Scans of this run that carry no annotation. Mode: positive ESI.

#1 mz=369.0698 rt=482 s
Strong [over 33%]:
350.258 352.296
Medium [8 to 33%]:
308.253 351.277
Weak [up to 8%]:
296.220 309.262 310.194 334.280

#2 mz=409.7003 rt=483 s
Strong [over 33%]:
336.208 378.262 392.294
Medium [8 to 33%]:
294.156 322.194 337.258 350.322 364.235 365.271 379.269 389.258 390.219 391.202 393.300
Weak [up to 8%]:
203.017 309.049 338.264 382.130

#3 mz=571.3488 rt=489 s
Strong [over 33%]:
555.984
Medium [8 to 33%]:
511.039 511.981 538.983 541.007 556.980
Weak [up to 8%]:
513.042 540.052 558.043

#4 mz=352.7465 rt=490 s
Strong [over 33%]:
334.290 336.309
Medium [8 to 33%]:
275.278 282.169 292.267 293.321 294.249 310.282 335.266
Weak [up to 8%]:
135.144 149.101 205.070 219.118 238.210 254.229 268.186 276.152 278.230

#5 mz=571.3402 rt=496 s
Strong [over 33%]:
553.062 554.046 555.987 556.962
Medium [8 to 33%]:
511.053 512.040 522.017 525.049 539.013 539.984 540.989 555.024
Weak [up to 8%]:
521.017 523.034 526.042 541.987 552.314 557.966

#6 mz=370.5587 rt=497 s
Strong [over 33%]:
351.309 352.286
Medium [8 to 33%]:
310.285 353.266
Weak [up to 8%]:
309.282 333.351 334.289

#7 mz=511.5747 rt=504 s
Strong [over 33%]:
214.095 494.321
Medium [8 to 33%]:
215.056 232.123 396.308 475.145 492.318 493.235 495.269
Weak [up to 8%]:
279.105 308.960 330.085 383.236 397.311 400.236 401.267 423.247 476.293

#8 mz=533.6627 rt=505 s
Strong [over 33%]:
354.331
Medium [8 to 33%]:
336.334 355.307 372.285 405.233 488.258 514.281 516.242 517.246
Weak [up to 8%]:
372.717 373.201 387.230 388.295 406.347 489.284 496.303 497.292 515.370

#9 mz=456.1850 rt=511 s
Strong [over 33%]:
420.317 421.320 438.350 439.300
Medium [8 to 33%]:
364.203 382.229 383.236 394.320 402.364 436.325 437.316
Weak [up to 8%]:
282.145 365.270 384.320 392.385 410.329 419.200 422.234

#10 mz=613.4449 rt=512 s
Strong [over 33%]:
467.274 485.284 568.298 569.264 596.265 597.265
Medium [8 to 33%]:
354.239 390.102 400.253 407.160 466.254 468.246 486.279 594.351 595.266
Weak [up to 8%]:
362.110 382.236 552.318

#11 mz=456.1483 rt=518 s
Strong [over 33%]:
420.325 421.348 438.326 439.300
Medium [8 to 33%]:
352.263 354.241 436.302 437.273
Weak [up to 8%]:
275.171 281.106 334.196 340.229 353.227 364.217 394.360 402.306 403.337 410.334

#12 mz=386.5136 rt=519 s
Strong [over 33%]:
350.297 368.287
Medium [8 to 33%]:
351.258 369.274
Weak [up to 8%]:
352.317 370.330

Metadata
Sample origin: Fungi
Instrument: amaZon X
Preparation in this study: Crude extracts of fungal strains in pure culture analysed by UPLC-ESI-MS/MS on an amaZon X ion trap.
Material: crude extract of pure fungal culture
Setting: root endosphere isolate
Method: UPLC-ESI-MS/MS, amaZon X
Data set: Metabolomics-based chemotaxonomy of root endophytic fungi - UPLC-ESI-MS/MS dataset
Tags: Endophytes, Fungi
MassIVE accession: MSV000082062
